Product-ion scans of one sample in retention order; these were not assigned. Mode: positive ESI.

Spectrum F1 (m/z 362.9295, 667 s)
Peak,mass/charge,Int.
1,90.9786,73
2,107.0444,29
3,158.0943,28
4,158.9641,100
5,159.9288,4
6,173.1140,18
7,226.9566,19
8,230.0637,26
9,249.1514,17
10,272.0038,14
11,327.2180,15
12,361.2211,16

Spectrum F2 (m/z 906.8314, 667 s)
Peak,mass/charge,Int.
1,158.9657,31
2,159.9640,19
3,218.9305,25
4,226.9529,71
5,265.9738,20
6,294.9391,41
7,362.9274,84
8,430.9202,77
9,431.9159,46
10,447.9236,22
11,498.9022,100
12,500.9316,23
13,566.8768,30
14,619.5168,28
15,619.5482,37
16,634.8733,44
17,748.8388,19
18,780.5588,25

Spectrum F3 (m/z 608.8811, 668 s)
Peak,mass/charge,Int.
1,125.0217,12
2,128.1656,15
3,134.0169,13
4,166.1314,13
5,181.0882,13
6,197.9755,12
7,200.9532,100
8,226.9529,32
9,249.1828,12
10,265.9641,32
11,270.9823,22
12,336.9233,22
13,336.9519,18
14,337.0287,14
15,397.8196,17
16,423.2614,14
17,537.4168,15
18,547.3494,13

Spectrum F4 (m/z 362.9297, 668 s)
Peak,mass/charge,Int.
1,158.9642,100
2,159.0240,4
3,159.9665,16
4,191.1248,20
5,226.9535,27
6,230.0612,26
7,232.0518,16
8,240.0659,11
9,241.0599,17
10,296.0917,9
11,322.2044,15
12,325.3702,15
13,349.1787,25
14,361.0445,12
15,361.2298,8
16,361.2979,16

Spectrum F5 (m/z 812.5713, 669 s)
Peak,mass/charge,Int.
1,150.1279,100
2,184.0746,13
3,200.9523,8
4,207.9996,9
5,226.9522,20
6,265.9654,10
7,270.9774,15
8,271.9842,8
9,294.9388,8
10,336.9273,9
11,339.3014,9
12,362.9340,11
13,404.9130,16
14,469.9281,15
15,472.9146,11
16,474.9516,9
17,474.9871,9
18,541.4197,8

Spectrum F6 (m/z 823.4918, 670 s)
Peak,mass/charge,Int.
1,158.9664,64
2,158.9889,13
3,226.9509,100
4,227.9590,15
5,265.9687,13
6,270.9807,13
7,336.9300,12
8,401.9466,11
9,402.9447,12
10,422.9053,13
11,440.8627,12
12,480.9218,15
13,508.8782,11
14,537.8829,11
15,573.8297,15
16,619.5304,19
17,624.7853,12
18,678.2659,13

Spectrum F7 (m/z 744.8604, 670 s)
Peak,mass/charge,Int.
1,197.9727,23
2,200.9536,100
3,226.9541,78
4,265.9642,30
5,270.9819,33
6,336.9253,71
7,337.9391,28
8,338.9532,25
9,362.9228,44
10,404.9184,44
11,405.9225,26
12,430.9114,26
13,457.4508,23
14,472.9097,42
15,541.0123,25
16,548.8217,24
17,566.7861,23
18,619.5227,38

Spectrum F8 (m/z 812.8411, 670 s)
Peak,mass/charge,Int.
1,135.1065,18
2,150.1277,100
3,151.1304,27
4,155.8874,11
5,200.9532,10
6,215.9869,9
7,216.9241,9
8,226.9521,30
9,251.1249,9
10,314.1355,9
11,336.9305,14
12,362.9355,17
13,404.9139,18
14,406.9715,13
15,472.8951,9
16,474.9624,10
17,499.3871,10
18,667.6152,9

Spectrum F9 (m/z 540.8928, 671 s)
Peak,mass/charge,Int.
1,129.9880,28
2,135.0025,40
3,150.1246,26
4,200.9529,100
5,226.9508,71
6,243.9453,22
7,254.2874,45
8,276.1355,22
9,282.3344,23
10,482.5248,22
11,490.8404,33
12,493.3215,21
13,494.5369,37
14,496.5226,28
15,538.3907,38
16,538.4415,28
17,538.5901,40
18,539.3776,34

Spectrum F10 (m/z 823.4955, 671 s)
Peak,mass/charge,Int.
1,158.9641,45
2,159.9665,10
3,184.0732,11
4,202.9886,10
5,226.9527,100
6,299.1233,13
7,336.9209,11
8,338.9899,11
9,354.9143,11
10,366.9145,11
11,379.9245,10
12,418.9446,16
13,494.5577,14
14,619.5391,10
15,620.5379,13
16,620.8517,10
17,762.4940,10
18,821.3574,11

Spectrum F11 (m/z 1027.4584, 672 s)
Peak,mass/charge,Int.
1,135.0071,10
2,158.9595,9
3,226.9527,100
4,227.9590,17
5,265.9654,10
6,294.9453,9
7,362.9267,29
8,420.9145,10
9,430.9154,39
10,431.9200,19
11,433.3689,10
12,494.5777,9
13,620.5408,18
14,760.8572,10
15,787.8378,10
16,809.8480,11
17,866.2029,12
18,867.8027,9

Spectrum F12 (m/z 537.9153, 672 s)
Peak,mass/charge,Int.
1,129.9890,100
2,132.9867,29
3,135.0071,33
4,158.9649,53
5,198.9539,34
6,198.9793,38
7,198.9990,36
8,200.9557,65
9,201.9571,31
10,226.9488,31
11,264.9602,29
12,266.9823,29
13,282.2827,43
14,298.9375,46
15,337.0433,32
16,366.8993,57
17,471.3722,34
18,492.5565,34

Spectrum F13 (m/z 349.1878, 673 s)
Peak,mass/charge,Int.
1,129.9903,43
2,190.9790,43
3,193.1469,39
4,239.2125,25
5,290.1799,29
6,318.1448,21
7,347.2549,34
8,349.1881,100

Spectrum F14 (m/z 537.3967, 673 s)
Peak,mass/charge,Int.
1,83.0539,21
2,129.9873,64
3,130.9906,29
4,158.9600,19
5,195.0934,26
6,197.9739,22
7,200.9568,100
8,226.9531,76
9,230.9254,24
10,268.9664,21
11,282.2901,22
12,282.3145,43
13,298.9203,21
14,301.7381,21
15,366.9069,19
16,494.5290,21
17,535.3525,19
18,537.3936,65

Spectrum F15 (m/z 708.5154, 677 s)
Peak,mass/charge,Int.
1,135.0025,10
2,226.9508,24
3,302.9839,10
4,310.9286,11
5,371.1161,10
6,439.2014,11
7,439.8478,11
8,461.2129,9
9,495.2654,40
10,501.3281,10
11,551.3371,56
12,552.3431,20
13,607.3906,100
14,608.4023,50
15,609.3973,13
16,663.4555,95
17,664.4578,52
18,664.6052,10

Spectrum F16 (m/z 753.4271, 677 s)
Peak,mass/charge,Int.
1,94.0669,15
2,105.0727,8
3,123.1175,9
4,150.1295,9
5,158.9649,14
6,226.9504,39
7,361.2974,9
8,420.2533,8
9,502.8845,11
10,619.5297,28
11,620.5242,10
12,620.5411,10
13,685.4353,100
14,685.5135,13
15,686.4436,57
16,709.3936,14
17,710.3819,11
18,712.4118,8

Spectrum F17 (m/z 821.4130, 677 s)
Peak,mass/charge,Int.
1,134.9955,12
2,156.0639,12
3,156.0987,13
4,158.9649,43
5,161.1074,41
6,162.1275,14
7,195.0962,15
8,226.9531,61
9,270.9807,15
10,294.9456,13
11,472.8961,15
12,485.8925,14
13,534.8685,20
14,607.3876,15
15,685.4467,100
16,686.4460,60
17,687.4490,19
18,732.8212,12

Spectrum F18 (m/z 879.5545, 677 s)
Peak,mass/charge,Int.
1,128.9576,6
2,215.0945,7
3,216.1331,8
4,217.1061,100
5,218.1065,14
6,226.9561,11
7,265.9647,11
8,294.9353,9
9,336.9388,8
10,375.1604,7
11,401.9398,14
12,447.9109,7
13,472.9079,22
14,498.8936,6
15,500.9316,7
16,504.2556,10
17,540.8917,11
18,818.6048,6

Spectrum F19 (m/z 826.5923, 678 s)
Peak,mass/charge,Int.
1,140.9564,9
2,158.9636,13
3,161.1139,7
4,162.1322,9
5,164.1427,100
6,165.1454,13
7,184.0687,13
8,205.0438,8
9,226.9524,26
10,270.9876,8
11,336.9337,9
12,349.9117,7
13,352.8993,12
14,420.8875,11
15,431.9159,8
16,498.8907,8
17,576.8227,8
18,686.4271,8

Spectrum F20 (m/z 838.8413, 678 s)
Peak,mass/charge,Int.
1,136.0102,9
2,146.9906,9
3,171.0957,9
4,173.0812,23
5,178.1621,10
6,184.0705,11
7,226.9532,65
8,294.9406,32
9,336.9519,13
10,354.2735,9
11,362.9286,68
12,430.9167,100
13,431.9122,15
14,488.8891,10
15,498.9036,26
16,694.8011,9
17,721.5029,9
18,792.5147,9

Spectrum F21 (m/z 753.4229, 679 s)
Peak,mass/charge,Int.
1,129.9868,15
2,140.9612,15
3,158.9645,25
4,226.9543,37
5,230.9354,15
6,240.1399,17
7,263.1330,17
8,430.8990,18
9,485.8487,16
10,497.2857,16
11,611.5295,19
12,619.5364,36
13,620.5363,17
14,685.4401,100
15,686.4591,30
16,709.4015,20
17,711.4012,15
18,713.3789,16

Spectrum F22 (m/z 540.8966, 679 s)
Peak,mass/charge,Int.
1,129.9851,40
2,132.9913,28
3,135.0031,63
4,158.9661,61
5,200.9527,100
6,201.9493,17
7,202.9999,16
8,246.0760,21
9,268.9631,19
10,282.3144,16
11,369.1939,20
12,381.2174,17
13,433.2487,20
14,444.8246,30
15,482.5467,17
16,494.5348,18
17,506.5777,19
18,522.8044,19

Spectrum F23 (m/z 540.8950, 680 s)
Peak,mass/charge,Int.
1,129.9881,40
2,130.1582,18
3,135.0013,33
4,158.9613,18
5,159.9665,14
6,197.9768,26
7,200.9537,100
8,209.0789,15
9,237.1065,20
10,255.9257,16
11,265.9676,25
12,270.9774,19
13,276.9311,14
14,329.2516,13
15,357.0659,15
16,366.4191,15
17,494.5228,14
18,539.2731,16

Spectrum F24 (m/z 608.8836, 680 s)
Peak,mass/charge,Int.
1,129.9903,22
2,135.0022,16
3,158.9652,26
4,200.9545,100
5,201.0904,16
6,202.9672,15
7,221.0766,16
8,226.9514,27
9,251.1249,15
10,265.9614,32
11,266.9651,16
12,268.9468,14
13,270.9804,31
14,336.9244,22
15,362.8619,15
16,398.8770,14
17,574.8608,14
18,606.9070,16

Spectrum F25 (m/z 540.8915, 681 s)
Peak,mass/charge,Int.
1,129.9873,25
2,130.9724,18
3,132.9890,30
4,135.0048,33
5,138.0183,14
6,158.9663,23
7,165.0532,15
8,187.0553,22
9,200.9548,100
10,202.9857,23
11,227.9590,20
12,254.2771,20
13,265.9648,17
14,266.2840,17
15,274.9891,18
16,285.2983,20
17,471.2771,15
18,521.5447,21

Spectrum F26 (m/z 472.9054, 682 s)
Peak,mass/charge,Int.
1,129.9835,35
2,133.9892,35
3,134.0169,71
4,135.0016,100
5,158.9722,59
6,198.9849,34
7,200.9520,83
8,202.9914,32
9,209.0760,39
10,221.9741,40
11,226.9613,52
12,262.8910,49
13,267.0636,38
14,303.1433,38
15,330.9004,34
16,342.2221,51
17,427.3329,38
18,471.3197,62

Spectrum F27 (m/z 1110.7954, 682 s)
Peak,mass/charge,Int.
1,140.9541,41
2,221.0411,44
3,294.9394,40
4,362.9304,38
5,412.1977,49
6,430.9178,68
7,498.8880,42
8,498.9181,61
9,566.8967,85
10,685.0884,38
11,702.8681,65
12,770.8395,47
13,770.8829,100
14,838.8362,58
15,974.4709,46
16,1009.2751,49
17,1020.7070,39
18,1056.7406,43

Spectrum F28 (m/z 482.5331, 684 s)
Peak,mass/charge,Int.
1,129.9835,15
2,148.9370,16
3,158.9713,17
4,211.0345,17
5,211.9897,15
6,226.9595,13
7,230.9254,15
8,232.9258,17
9,254.2885,40
10,258.2815,13
11,266.2382,16
12,286.3212,12
13,380.4251,18
14,413.2894,15
15,415.1851,18
16,439.3304,19
17,480.5596,13
18,482.5356,100

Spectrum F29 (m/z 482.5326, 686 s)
Peak,mass/charge,Int.
1,109.0282,26
2,140.9622,13
3,158.9613,17
4,200.9523,14
5,216.9240,12
6,226.9565,19
7,230.2605,20
8,230.9340,28
9,258.2827,14
10,264.1316,16
11,285.3387,12
12,425.2496,12
13,450.2516,19
14,464.5307,28
15,465.5250,20
16,480.1844,19
17,480.7297,14
18,482.5312,100

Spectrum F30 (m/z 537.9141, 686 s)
Peak,mass/charge,Int.
1,129.9853,18
2,132.9660,13
3,158.9632,26
4,193.0003,12
5,197.9825,31
6,200.9518,100
7,226.9553,13
8,254.2830,24
9,263.1621,15
10,265.9612,34
11,266.2856,15
12,266.9856,13
13,282.3177,13
14,382.2984,14
15,464.9002,14
16,498.2981,13
17,522.5381,23
18,535.3104,23

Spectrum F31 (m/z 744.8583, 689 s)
Peak,mass/charge,Int.
1,200.9533,41
2,226.9530,100
3,270.9889,44
4,325.0292,35
5,333.9487,52
6,336.9313,59
7,352.9124,33
8,362.9308,48
9,374.9677,41
10,404.9200,79
11,430.9106,44
12,469.9199,37
13,472.8987,44
14,473.9025,33
15,478.3937,40
16,540.8849,42
17,541.8860,36
18,556.8986,33

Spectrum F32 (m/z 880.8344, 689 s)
Peak,mass/charge,Int.
1,217.1063,62
2,218.1126,27
3,226.9498,100
4,242.9250,39
5,265.9622,44
6,410.9259,28
7,430.9082,29
8,472.9087,26
9,537.9200,28
10,540.8857,24
11,544.9123,32
12,608.8771,76
13,672.8603,25
14,676.8663,38
15,717.3392,25
16,741.8754,31
17,782.5900,26
18,799.7981,25

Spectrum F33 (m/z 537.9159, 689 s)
Peak,mass/charge,Int.
1,129.9886,38
2,131.9902,14
3,132.9867,12
4,150.0417,16
5,153.0626,16
6,158.9678,49
7,187.9901,15
8,197.9761,26
9,200.9542,100
10,201.9493,12
11,226.9528,35
12,254.2875,13
13,255.2925,14
14,265.9655,14
15,283.3285,11
16,417.2721,12
17,492.5880,14
18,535.3288,13

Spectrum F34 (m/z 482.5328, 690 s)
Peak,mass/charge,Int.
1,145.9621,15
2,197.0805,12
3,230.0643,11
4,240.9672,13
5,254.2835,19
6,258.2814,14
7,259.2861,12
8,284.3142,12
9,288.1054,13
10,301.1438,15
11,361.1731,11
12,413.2570,11
13,420.8451,12
14,438.2590,11
15,441.2974,13
16,464.5273,20
17,465.5252,11
18,482.5304,100

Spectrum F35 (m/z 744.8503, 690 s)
Peak,mass/charge,Int.
1,115.0739,25
2,129.9880,21
3,150.1271,31
4,200.9515,100
5,226.9511,55
6,265.9632,58
7,266.9628,36
8,270.9809,38
9,273.1440,21
10,294.9389,26
11,334.9456,22
12,336.9296,46
13,338.9312,34
14,362.9257,21
15,374.9445,22
16,381.2873,25
17,385.1756,24
18,404.9200,69

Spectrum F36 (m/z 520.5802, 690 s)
Peak,mass/charge,Int.
1,129.9880,17
2,158.9663,30
3,181.9811,17
4,189.0449,16
5,195.0684,19
6,230.9274,23
7,271.9809,23
8,347.2475,17
9,366.9107,15
10,435.8084,20
11,463.2753,18
12,506.5911,15
13,517.3762,15
14,517.5391,16
15,518.5724,38
16,518.8212,17
17,518.8575,18
18,520.5820,100

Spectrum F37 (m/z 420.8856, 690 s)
Peak,mass/charge,Int.
1,107.9668,45
2,158.9629,49
3,172.1282,54
4,180.9570,43
5,200.9578,52
6,214.0491,50
7,216.9199,77
8,226.9560,100
9,230.9300,60
10,283.0974,48
11,308.9087,53
12,340.3176,58
13,353.2777,69
14,376.8893,45
15,377.1907,41
16,381.2057,56
17,395.1130,41
18,419.2836,81

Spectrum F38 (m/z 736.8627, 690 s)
Peak,mass/charge,Int.
1,197.0833,41
2,216.9327,29
3,226.9527,100
4,227.9530,32
5,336.9264,51
6,362.9319,74
7,394.8678,29
8,396.8913,34
9,431.0560,29
10,465.2240,31
11,487.9127,32
12,566.9045,54
13,569.8605,32
14,584.8808,33
15,603.0448,32
16,603.2892,30
17,603.3332,37
18,732.6758,30

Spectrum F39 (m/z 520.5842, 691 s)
Peak,mass/charge,Int.
1,140.0435,16
2,158.9633,18
3,159.0064,17
4,195.1018,15
5,217.0441,19
6,226.9520,14
7,247.0166,20
8,270.2801,15
9,272.0236,17
10,294.9353,16
11,340.9457,15
12,422.8152,19
13,425.8860,14
14,518.3227,16
15,518.4844,30
16,518.5629,22
17,518.8666,17
18,520.5828,100

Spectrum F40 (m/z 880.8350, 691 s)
Peak,mass/charge,Int.
1,158.9628,60
2,217.1085,28
3,226.9520,72
4,227.9500,33
5,320.2640,30
6,362.9290,84
7,401.9381,40
8,430.9142,100
9,472.9185,46
10,498.9156,29
11,566.9015,33
12,608.8802,43
13,610.9256,57
14,676.8647,69
15,680.9015,31
16,741.8840,33
17,746.2813,30
18,815.8398,28

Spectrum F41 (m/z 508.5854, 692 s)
Peak,mass/charge,Int.
1,117.0938,11
2,129.9858,11
3,140.9612,10
4,150.1319,14
5,158.9657,14
6,165.0532,10
7,174.9544,13
8,193.0860,14
9,197.9811,10
10,217.1203,11
11,252.2742,10
12,307.1204,12
13,314.8838,10
14,342.9404,10
15,371.1544,11
16,372.1750,11
17,506.3269,12
18,508.5868,100

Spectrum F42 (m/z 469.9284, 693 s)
Peak,mass/charge,Int.
1,116.0516,46
2,128.9554,40
3,129.9876,100
4,132.9614,26
5,158.9641,36
6,172.1125,39
7,173.1087,34
8,197.9740,36
9,198.0960,45
10,200.9536,69
11,215.1658,26
12,226.9505,72
13,233.0898,30
14,244.8942,32
15,404.2642,30
16,409.1688,29
17,467.5473,35
18,468.2490,31

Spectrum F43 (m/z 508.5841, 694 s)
Peak,mass/charge,Int.
1,130.9883,8
2,140.9604,10
3,158.9663,8
4,175.0334,10
5,200.9550,11
6,235.0934,8
7,239.9642,11
8,256.3047,10
9,270.3141,11
10,329.1721,8
11,335.2189,9
12,341.2141,12
13,419.2991,10
14,480.2455,8
15,481.8518,9
16,506.2552,10
17,506.2866,11
18,508.5821,100

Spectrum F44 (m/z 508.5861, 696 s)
Peak,mass/charge,Int.
1,129.9856,9
2,140.9612,9
3,158.9688,8
4,200.9539,16
5,201.9577,10
6,221.9830,8
7,226.9557,18
8,242.2883,9
9,242.9330,10
10,246.9009,9
11,270.3087,9
12,302.2223,9
13,391.2575,10
14,419.2502,12
15,437.2305,9
16,443.3022,8
17,505.3958,8
18,508.5837,100

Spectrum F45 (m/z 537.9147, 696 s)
Peak,mass/charge,Int.
1,129.9877,61
2,132.9901,26
3,158.9669,61
4,175.9562,26
5,181.0828,32
6,197.9762,69
7,200.9532,100
8,226.9475,34
9,248.9284,28
10,254.2760,34
11,265.9627,40
12,267.2881,29
13,283.3218,27
14,395.0616,26
15,491.2505,27
16,493.5603,25
17,501.0207,27
18,535.3795,28

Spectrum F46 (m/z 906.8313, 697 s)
Peak,mass/charge,Int.
1,135.0002,11
2,150.1310,12
3,158.9613,12
4,176.0644,14
5,226.9547,69
6,244.2593,15
7,295.9410,11
8,362.9264,72
9,430.9183,100
10,431.9226,12
11,474.9524,13
12,498.9059,66
13,540.8919,13
14,556.8751,11
15,566.8986,37
16,634.8832,12
17,757.9395,13
18,767.4590,13

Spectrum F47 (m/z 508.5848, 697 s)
Peak,mass/charge,Int.
1,129.9861,6
2,197.0805,5
3,197.9771,6
4,200.9521,6
5,226.9584,12
6,230.9375,5
7,236.9922,6
8,246.8822,6
9,247.9120,6
10,252.0625,6
11,252.8720,5
12,283.2849,5
13,320.2284,6
14,375.2143,7
15,386.8413,6
16,419.2176,5
17,506.5608,6
18,508.5836,100

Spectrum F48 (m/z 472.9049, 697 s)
Peak,mass/charge,Int.
1,120.9870,30
2,129.9886,48
3,135.0025,45
4,135.9986,25
5,158.9672,49
6,172.1282,24
7,192.0697,28
8,197.9742,20
9,200.9541,100
10,201.9549,28
11,218.1450,21
12,222.9061,17
13,226.9539,25
14,230.9345,20
15,312.0648,21
16,321.1443,17
17,416.3051,22
18,471.3376,41

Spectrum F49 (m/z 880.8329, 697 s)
Peak,mass/charge,Int.
1,158.9604,27
2,159.9716,27
3,184.0753,25
4,217.1027,25
5,226.9554,51
6,265.9612,100
7,336.9327,40
8,362.9331,30
9,413.1114,31
10,430.9103,34
11,441.3058,25
12,472.8987,34
13,474.9348,48
14,503.8802,27
15,537.9191,50
16,608.8709,45
17,719.8574,28
18,789.2238,30

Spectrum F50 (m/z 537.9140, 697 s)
Peak,mass/charge,Int.
1,129.9924,19
2,135.0025,26
3,149.0925,19
4,158.9629,30
5,197.9772,39
6,200.9514,100
7,207.1094,23
8,226.9499,87
9,254.2887,25
10,265.9608,20
11,277.0589,20
12,282.3177,21
13,283.2749,21
14,398.9040,26
15,483.5265,21
16,493.3171,23
17,535.4737,21
18,536.3239,21

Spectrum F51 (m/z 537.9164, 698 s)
Peak,mass/charge,Int.
1,129.9874,69
2,135.0025,29
3,158.9658,38
4,198.9653,23
5,200.9538,92
6,226.9506,53
7,228.9547,31
8,230.9254,25
9,265.9621,100
10,284.3042,33
11,299.0648,32
12,300.9297,26
13,305.9635,24
14,318.0170,23
15,319.1182,25
16,401.2805,29
17,528.8558,34
18,535.3196,23

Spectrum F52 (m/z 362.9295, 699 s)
Peak,mass/charge,Int.
1,90.9784,42
2,154.0540,7
3,158.9645,100
4,159.9648,15
5,191.9980,10
6,196.9352,8
7,216.0542,11
8,226.9507,19
9,229.9767,5
10,230.0509,17
11,231.0524,6
12,240.0012,16
13,242.0652,17
14,243.1222,13
15,293.0823,13
16,302.1842,15
17,361.1655,14
18,361.2450,12

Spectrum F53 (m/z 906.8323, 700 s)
Peak,mass/charge,Int.
1,122.9277,12
2,158.9651,26
3,226.9522,78
4,253.0081,12
5,287.0018,17
6,294.9403,17
7,294.9607,14
8,362.9319,63
9,425.4507,12
10,430.9162,100
11,498.9081,79
12,499.8987,12
13,566.8924,33
14,566.9356,16
15,702.8594,12
16,704.8412,12
17,749.2800,12
18,829.8607,15

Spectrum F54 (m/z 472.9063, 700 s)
Peak,mass/charge,Int.
1,116.0516,38
2,129.9871,76
3,132.9868,52
4,135.0081,100
5,140.9682,63
6,174.9439,43
7,181.0855,41
8,200.9550,92
9,265.9687,42
10,270.0773,49
11,274.1119,44
12,347.2104,53
13,348.9035,58
14,367.2691,52
15,442.2511,58
16,470.3832,41
17,471.3134,77
18,471.3428,92

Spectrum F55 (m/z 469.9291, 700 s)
Peak,mass/charge,Int.
1,125.0885,18
2,128.9599,26
3,129.9878,100
4,132.9867,25
5,135.1042,18
6,138.0651,17
7,140.9588,19
8,172.1177,20
9,197.9758,28
10,200.9543,33
11,221.9741,18
12,226.9475,17
13,230.0612,20
14,265.9687,19
15,311.2989,21
16,329.1721,20
17,398.8921,22
18,424.3390,24

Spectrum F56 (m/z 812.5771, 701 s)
Peak,mass/charge,Int.
1,150.1284,100
2,151.1305,12
3,158.9713,5
4,200.9514,6
5,202.9914,5
6,207.9963,8
7,226.9532,12
8,265.9684,8
9,270.9797,8
10,294.9388,5
11,336.9331,13
12,362.9276,11
13,363.9280,8
14,404.9217,8
15,472.9060,10
16,474.9341,5
17,498.8936,6
18,641.7983,5

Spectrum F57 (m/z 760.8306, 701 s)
Peak,mass/charge,Int.
1,135.0069,12
2,158.9631,12
3,184.0761,100
4,200.9531,18
5,216.9205,12
6,226.9533,57
7,282.9869,12
8,343.1579,13
9,352.8996,30
10,354.9037,21
11,362.9352,12
12,366.0154,12
13,410.1598,12
14,420.8897,20
15,430.9159,18
16,440.8878,13
17,472.8900,17
18,561.8691,12

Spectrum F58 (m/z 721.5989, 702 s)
Peak,mass/charge,Int.
1,107.9681,17
2,153.0528,20
3,164.0040,16
4,174.9360,16
5,200.9510,27
6,226.9496,100
7,242.9279,29
8,265.9590,20
9,285.2546,17
10,311.9232,32
11,362.9386,31
12,379.9245,15
13,482.5380,20
14,491.4535,16
15,592.8591,16
16,637.8616,15
17,719.8434,17
18,721.5999,78

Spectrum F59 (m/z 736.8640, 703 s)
Peak,mass/charge,Int.
1,135.0048,42
2,200.9478,70
3,226.9529,100
4,243.9515,36
5,270.9840,46
6,295.9445,39
7,301.7278,41
8,362.9321,88
9,397.9506,43
10,430.9167,89
11,465.2221,36
12,482.5380,37
13,554.8386,39
14,603.5435,36
15,658.8253,41
16,670.1991,39
17,681.7846,36
18,733.8129,36

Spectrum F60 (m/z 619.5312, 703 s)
Peak,mass/charge,Int.
1,158.9632,50
2,197.9643,46
3,200.9550,44
4,218.9187,41
5,226.9522,100
6,230.9435,51
7,242.9267,42
8,256.2474,39
9,261.1449,43
10,313.2738,42
11,336.9154,37
12,341.3133,44
13,363.2943,43
14,366.9019,42
15,506.5866,36
16,562.3363,46
17,585.3718,43
18,616.3374,51

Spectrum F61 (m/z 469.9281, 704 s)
Peak,mass/charge,Int.
1,116.0537,41
2,129.9892,100
3,132.9890,34
4,151.0380,18
5,158.9716,26
6,165.0890,28
7,200.9536,35
8,209.0846,28
9,222.9181,29
10,226.9505,27
11,242.0249,35
12,254.2887,21
13,280.9116,30
14,297.1337,23
15,356.2729,26
16,412.3351,19
17,450.2263,30
18,467.5449,34

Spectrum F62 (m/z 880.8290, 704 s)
Peak,mass/charge,Int.
1,158.9646,49
2,215.0870,41
3,218.1068,43
4,226.9515,71
5,242.9205,49
6,261.0774,41
7,265.9652,48
8,270.9793,41
9,336.9300,44
10,474.9740,71
11,542.9246,52
12,563.5026,40
13,608.8762,100
14,608.9057,73
15,609.8818,41
16,769.5390,76
17,780.2924,57
18,799.7981,56

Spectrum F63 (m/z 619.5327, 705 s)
Peak,mass/charge,Int.
1,90.9792,13
2,151.1285,16
3,226.9506,21
4,231.9215,15
5,279.9784,17
6,331.1176,13
7,341.2986,12
8,348.8552,14
9,354.3372,13
10,356.9719,17
11,404.9081,12
12,483.5571,12
13,513.2649,14
14,600.6085,13
15,600.7939,14
16,617.4037,13
17,617.4595,26
18,619.5300,100

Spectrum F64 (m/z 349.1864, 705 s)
Peak,mass/charge,Int.
1,153.0552,22
2,190.0971,12
3,209.0818,5
4,212.1462,20
5,221.1150,16
6,282.2742,10
7,300.1431,11
8,310.1622,17
9,334.2176,19
10,349.1876,100

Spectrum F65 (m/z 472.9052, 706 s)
Peak,mass/charge,Int.
1,99.0535,46
2,129.9899,100
3,135.0019,96
4,142.9673,58
5,158.9663,36
6,174.9360,40
7,197.9839,54
8,203.0339,55
9,221.9711,51
10,226.9475,72
11,240.9209,56
12,244.8662,45
13,266.9758,65
14,279.1631,46
15,295.1575,39
16,339.1401,61
17,457.3274,59
18,471.3276,62

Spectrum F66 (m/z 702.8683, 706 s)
Peak,mass/charge,Int.
1,150.1284,3
2,158.9665,13
3,184.0975,3
4,225.8485,3
5,226.9539,100
6,227.9517,6
7,294.9430,12
8,295.9376,3
9,362.9306,26
10,430.9156,6
11,565.0248,3
12,570.8586,3
13,699.5463,3

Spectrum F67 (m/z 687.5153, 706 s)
Peak,mass/charge,Int.
1,135.0048,7
2,158.9624,7
3,181.0882,7
4,200.9640,8
5,226.9547,20
6,295.1917,8
7,319.1466,7
8,335.2699,8
9,390.8560,7
10,424.8803,7
11,480.2062,8
12,502.8889,8
13,534.8316,7
14,619.5325,100
15,620.5318,33
16,621.5423,13
17,685.3698,9
18,685.4440,56

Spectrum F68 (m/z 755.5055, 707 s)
Peak,mass/charge,Int.
1,129.9855,15
2,130.1628,15
3,158.9662,27
4,182.1234,14
5,184.0761,63
6,200.9545,16
7,226.9552,32
8,261.1546,15
9,265.9661,14
10,375.9279,15
11,430.9161,16
12,498.9114,15
13,599.8577,13
14,609.8868,13
15,619.5336,100
16,620.5273,44
17,621.5484,20
18,686.4539,19

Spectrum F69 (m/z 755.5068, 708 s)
Peak,mass/charge,Int.
1,135.0025,18
2,158.9651,68
3,184.0745,76
4,200.9578,17
5,226.9522,39
6,270.9787,22
7,295.9513,21
8,412.9334,21
9,413.1883,20
10,608.8649,20
11,619.5318,100
12,620.5362,28
13,621.5338,29
14,647.5715,19
15,710.3682,18
16,711.3899,27
17,751.5262,17
18,752.5085,18

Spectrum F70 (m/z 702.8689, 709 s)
Peak,mass/charge,Int.
1,158.9657,21
2,184.0705,6
3,184.1002,4
4,200.9606,5
5,226.9527,100
6,281.2753,4
7,294.9378,15
8,333.2032,4
9,335.2189,5
10,337.2699,5
11,362.9272,33
12,363.9280,7
13,392.2620,4
14,394.1602,4
15,430.9261,12
16,498.9158,6
17,504.8546,5
18,566.8824,4

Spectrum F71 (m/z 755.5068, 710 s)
Peak,mass/charge,Int.
1,129.9835,19
2,158.9663,36
3,184.0753,61
4,226.9538,34
5,270.9840,23
6,338.9606,20
7,362.9223,19
8,401.9368,20
9,430.9219,21
10,434.8949,21
11,472.8987,45
12,574.8408,24
13,578.9565,24
14,609.8845,20
15,619.5291,99
16,619.6076,20
17,620.5359,100
18,621.5427,29

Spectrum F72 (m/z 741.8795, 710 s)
Peak,mass/charge,Int.
1,146.9858,21
2,158.9698,19
3,200.9550,48
4,226.9515,100
5,265.9605,54
6,300.9090,16
7,333.9484,22
8,336.9325,30
9,362.9295,17
10,381.3015,35
11,401.9453,25
12,404.9163,74
13,421.8991,16
14,434.8949,19
15,472.8935,17
16,474.9524,17
17,615.5273,20
18,619.5441,17

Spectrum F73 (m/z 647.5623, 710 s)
Peak,mass/charge,Int.
1,150.1271,8
2,200.9539,16
3,226.9570,13
4,231.0736,7
5,242.9301,12
6,243.9388,9
7,282.3163,14
8,304.9791,11
9,309.9975,9
10,336.9410,7
11,341.3139,7
12,352.9038,7
13,398.8860,9
14,438.5257,7
15,453.1745,7
16,645.5440,19
17,645.5820,12
18,647.5610,100

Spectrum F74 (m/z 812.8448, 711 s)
Peak,mass/charge,Int.
1,135.0996,13
2,150.1280,100
3,151.1329,23
4,226.9529,14
5,336.9255,12
6,401.9415,16
7,404.9195,9
8,406.9536,12
9,430.9146,11
10,469.9211,9
11,472.9157,9
12,537.9337,11
13,540.8965,9
14,566.8808,8
15,611.9872,8
16,647.5539,9
17,676.8692,10
18,728.8291,8

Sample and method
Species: Homo sapiens
MS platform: maXis
Preparation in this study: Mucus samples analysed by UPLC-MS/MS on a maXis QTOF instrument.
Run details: material: lung mucus (sputum)
Study: CF sinusitis samples
Accession: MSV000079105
